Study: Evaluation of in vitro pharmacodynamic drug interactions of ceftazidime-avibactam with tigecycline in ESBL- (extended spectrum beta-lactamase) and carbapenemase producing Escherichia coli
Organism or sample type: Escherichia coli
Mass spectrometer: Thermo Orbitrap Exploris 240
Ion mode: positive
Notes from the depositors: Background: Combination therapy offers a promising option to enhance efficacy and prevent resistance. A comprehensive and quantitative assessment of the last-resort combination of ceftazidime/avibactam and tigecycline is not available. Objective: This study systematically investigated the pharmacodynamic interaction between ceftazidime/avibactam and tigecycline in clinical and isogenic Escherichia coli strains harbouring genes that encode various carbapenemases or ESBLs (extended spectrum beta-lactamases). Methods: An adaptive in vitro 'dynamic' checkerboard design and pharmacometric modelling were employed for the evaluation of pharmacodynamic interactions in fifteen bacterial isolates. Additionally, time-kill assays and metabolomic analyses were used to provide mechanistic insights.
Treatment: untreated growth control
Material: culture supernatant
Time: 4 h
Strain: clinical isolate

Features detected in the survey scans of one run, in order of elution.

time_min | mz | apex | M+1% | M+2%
11.56 | 147.113 | 1.1e6 | - | -
11.56 | 86.095 | 1.0e6 | - | -
11.56 | 129.102 | 9.7e5 | - | -
11.56 | 65.050 | 7.4e5 | - | -
11.58 | 242.186 | 4.9e6 | 14 | -
11.58 | 597.334 | 4.8e6 | 28 | 6
11.58 | 90.055 | 2.7e6 | - | -
11.58 | 260.187 | 2.6e6 | - | -
11.58 | 260.141 | 6.8e5 | - | -
11.59 | 72.081 | 4.1e6 | - | -
11.59 | 554.304 | 1.5e6 | 34 | -
11.59 | 416.261 | 5.8e5 | 23 | -
11.61 | 810.361 | 2.4e6 | 46 | 12
11.61 | 294.167 | 1.3e6 | - | -
11.61 | 357.249 | 1.3e6 | 22 | -
11.61 | 379.208 | 9.9e5 | 30 | -
11.61 | 604.281 | 6.3e5 | - | -
11.62 | 248.124 | 1.0e6 | 25 | -
11.62 | 630.272 | 8.7e5 | 30 | -
11.62 | 472.287 | 5.7e5 | 25 | -
11.64 | 70.065 | 4.1e6 | - | -
11.64 | 205.082 | 1.9e6 | 8 | -
11.65 | 271.090 | 5.7e6 | 8 | -
11.65 | 72.081 | 3.5e6 | - | -
11.65 | 497.208 | 1.6e6 | - | -
11.65 | 250.105 | 1.3e6 | - | -
11.65 | 519.190 | 5.9e5 | 30 | -
11.65 | 170.045 | 5.8e5 | - | -
11.67 | 375.223 | 4.7e6 | 15 | -
11.67 | 504.277 | 3.6e6 | 22 | -
11.67 | 417.245 | 2.6e6 | 23 | -
11.67 | 287.064 | 9.2e5 | - | -
11.67 | 74.060 | 8.6e5 | - | -
11.67 | 213.087 | 6.2e5 | - | -
11.67 | 594.790 | 5.7e5 | 66 | -
11.69 | 249.145 | 2.8e6 | 21 | -
11.70 | 118.086 | 4.8e6 | - | -
11.70 | 497.282 | 2.2e6 | 25 | -
11.70 | 350.155 | 1.1e6 | 12 | -
11.70 | 257.161 | 1.0e6 | 21 | -
11.70 | 189.134 | 6.1e5 | - | -
11.72 | 184.073 | 1.7e6 | - | -
11.72 | 553.290 | 1.2e6 | 63 | -
11.72 | 346.221 | 7.2e5 | - | -
11.72 | 382.172 | 5.4e5 | - | -
11.72 | 361.208 | 5.1e5 | - | -
11.73 | 362.155 | 2.3e6 | 14 | -
11.73 | 573.251 | 9.9e5 | - | -
11.73 | 189.087 | 7.2e5 | - | -
11.73 | 444.281 | 6.0e5 | 19 | -
11.75 | 110.071 | 4.5e6 | - | -
11.75 | 295.095 | 2.3e6 | 13 | 5
11.75 | 294.707 | 5.8e5 | 40 | -
11.75 | 432.281 | 5.6e5 | 25 | -
11.76 | 331.234 | 1.9e6 | 16 | -
11.76 | 376.171 | 1.1e6 | 19 | -
11.76 | 544.319 | 5.8e5 | 24 | -
11.76 | 373.171 | 5.6e5 | - | -
11.78 | 416.159 | 2.1e6 | 17 | 5
11.78 | 471.292 | 2.1e6 | 20 | -
11.81 | 157.073 | 1.3e6 | - | -
11.82 | 72.081 | 3.4e6 | - | -
11.82 | 134.045 | 1.6e6 | - | -
11.82 | 474.292 | 5.3e5 | - | -
11.82 | 441.209 | 5.3e5 | - | -
11.82 | 138.058 | 5.1e5 | - | -
11.84 | 203.139 | 9.8e5 | - | -
11.84 | 460.251 | 7.3e5 | 20 | 12
11.85 | 274.195 | 9.0e5 | - | -
11.87 | 526.297 | 7.4e5 | - | -
11.89 | 156.081 | 1.8e6 | 12 | 23
11.89 | 70.064 | 9.7e5 | - | -
11.89 | 280.149 | 6.2e5 | - | -
11.90 | 294.167 | 4.0e6 | 14 | -
11.90 | 90.055 | 2.6e6 | - | -
11.90 | 275.184 | 2.1e6 | 10 | -
11.90 | 178.059 | 6.3e5 | - | -
11.92 | 157.074 | 2.8e6 | 8 | 4
11.92 | 156.072 | 1.4e6 | - | -
11.92 | 156.103 | 6.7e5 | - | -
11.92 | 163.071 | 5.8e5 | - | -
11.92 | 275.111 | 5.3e5 | - | -
11.93 | 235.119 | 4.0e6 | 12 | -
11.93 | 205.082 | 4.0e6 | 11 | -
11.93 | 175.144 | 2.2e6 | 12 | -
11.93 | 156.081 | 1.4e6 | 19 | 81
11.93 | 254.127 | 8.8e5 | 25 | -
11.93 | 187.071 | 7.4e5 | - | -
11.93 | 115.088 | 6.9e5 | - | -
11.93 | 95.060 | 6.6e5 | - | -
11.93 | 448.182 | 5.5e5 | - | -
11.93 | 83.060 | 5.4e5 | - | -
11.93 | 170.045 | 5.0e5 | - | -
11.95 | 118.086 | 4.1e6 | - | -
11.95 | 375.235 | 9.8e5 | 21 | -
11.96 | 411.216 | 4.6e6 | 45 | -
11.96 | 333.213 | 5.2e5 | - | -
11.98 | 246.171 | 1.1e6 | - | -
11.98 | 821.425 | 6.8e5 | - | -
11.98 | 498.303 | 6.3e5 | 28 | -
11.98 | 504.248 | 5.3e5 | - | -
11.99 | 414.271 | 1.1e6 | 16 | -
11.99 | 331.234 | 9.5e5 | - | -
12.01 | 491.354 | 5.4e6 | 26 | 4
12.01 | 247.178 | 3.9e6 | 8 | -
12.01 | 129.102 | 1.9e6 | 6 | -
12.01 | 469.276 | 1.3e6 | 21 | -
12.01 | 84.081 | 1.1e6 | - | -
12.01 | 84.079 | 9.6e5 | - | -
12.01 | 61.546 | 6.9e5 | - | -
12.01 | 84.080 | 6.6e5 | - | -
12.01 | 513.336 | 6.4e5 | 33 | -
12.02 | 228.170 | 8.0e5 | 11 | -
12.02 | 450.245 | 6.1e5 | - | -
12.04 | 362.155 | 5.6e6 | 15 | -
12.04 | 491.198 | 7.6e5 | 22 | -
12.07 | 643.340 | 2.0e6 | 30 | -
12.07 | 423.223 | 1.3e6 | 25 | -
12.09 | 341.218 | 2.2e6 | 18 | -
12.09 | 479.224 | 9.4e5 | 28 | -
12.10 | 574.319 | 6.0e5 | 24 | -
12.12 | 70.065 | 4.1e6 | - | -
12.12 | 104.070 | 2.5e6 | - | -
12.12 | 259.092 | 2.0e6 | 11 | -
12.12 | 187.071 | 6.8e5 | - | -
12.12 | 245.197 | 5.2e5 | - | -
12.13 | 226.082 | 4.4e6 | 11 | -
12.13 | 446.260 | 1.4e6 | 21 | -
12.15 | 303.202 | 5.1e6 | 16 | -
12.15 | 182.092 | 8.4e5 | - | -
12.15 | 136.589 | 7.8e5 | - | -
12.16 | 150.058 | 3.5e6 | - | -
12.16 | 90.055 | 2.7e6 | - | -
12.18 | 118.086 | 4.7e6 | - | -
12.18 | 133.032 | 9.3e5 | - | -
12.18 | 586.318 | 6.6e5 | 24 | -
12.18 | 425.262 | 6.2e5 | 17 | -
12.20 | 317.218 | 4.3e6 | 18 | -
12.20 | 558.251 | 8.4e5 | 25 | -
12.20 | 528.288 | 5.7e5 | 20 | -
12.21 | 328.185 | 9.2e5 | 35 | -
12.21 | 449.187 | 7.8e5 | 20 | -
12.21 | 333.192 | 7.7e5 | - | -
12.21 | 193.082 | 6.8e5 | - | -
12.23 | 436.208 | 2.0e6 | 50 | -
12.24 | 373.171 | 1.2e6 | 21 | -
12.26 | 274.175 | 1.2e6 | 28 | 12
12.26 | 274.205 | 6.1e5 | - | -
12.27 | 547.367 | 4.3e6 | 25 | 3
12.27 | 296.169 | 6.5e5 | - | -
12.27 | 175.119 | 6.2e5 | - | -
12.29 | 275.184 | 6.7e6 | 8 | -
12.29 | 400.230 | 3.4e6 | 19 | -
12.29 | 72.079 | 1.1e6 | - | -
12.29 | 68.547 | 8.6e5 | - | -
12.29 | 361.219 | 5.5e5 | - | -
12.30 | 217.082 | 1.9e6 | 12 | -
12.30 | 74.060 | 6.8e5 | - | -
12.32 | 257.074 | 6.5e5 | - | -
12.32 | 170.092 | 6.2e5 | - | -
12.33 | 150.058 | 3.7e6 | - | -
12.35 | 322.187 | 6.1e6 | 13 | -
12.35 | 695.340 | 2.0e6 | 70 | -
12.35 | 561.780 | 8.2e5 | - | -
12.36 | 407.229 | 4.7e6 | 21 | 3
12.36 | 421.186 | 1.2e6 | - | -
12.36 | 310.187 | 6.0e5 | - | -
12.38 | 365.185 | 1.2e6 | 15 | -
12.38 | 442.241 | 7.3e5 | 19 | -
12.38 | 343.209 | 6.2e5 | 21 | -
12.38 | 345.224 | 5.2e5 | - | -
12.40 | 460.313 | 5.5e6 | 24 | 3
12.40 | 348.232 | 1.1e6 | 10 | -
12.40 | 267.158 | 1.0e6 | - | -
12.40 | 388.230 | 5.2e5 | - | -
12.41 | 767.403 | 1.0e6 | 38 | -
12.43 | 136.589 | 1.5e6 | - | -
12.43 | 542.256 | 1.1e6 | - | -
12.43 | 429.245 | 7.8e5 | 20 | -
12.43 | 525.769 | 5.6e5 | 82 | -
12.44 | 362.155 | 3.4e6 | 13 | -
12.44 | 227.114 | 1.5e6 | 10 | -
12.44 | 497.259 | 1.2e6 | 12 | -
12.44 | 241.082 | 1.1e6 | - | -
12.44 | 226.155 | 9.5e5 | - | -
12.44 | 161.128 | 9.0e5 | - | -
12.44 | 299.085 | 8.6e5 | - | -
12.44 | 175.119 | 7.3e5 | - | -
12.44 | 553.198 | 5.1e5 | - | -
12.46 | 156.077 | 5.0e6 | - | -
12.46 | 278.663 | 1.7e6 | 22 | -
12.46 | 266.169 | 5.1e5 | - | -
12.47 | 272.179 | 6.8e5 | - | -
12.49 | 86.096 | 6.0e6 | - | -
12.49 | 118.086 | 5.5e6 | - | -
12.49 | 70.065 | 4.9e6 | 5 | -
12.49 | 72.081 | 4.2e6 | - | -
12.49 | 90.055 | 2.7e6 | - | -
12.49 | 120.081 | 1.8e6 | - | -
12.49 | 167.089 | 9.0e5 | - | -
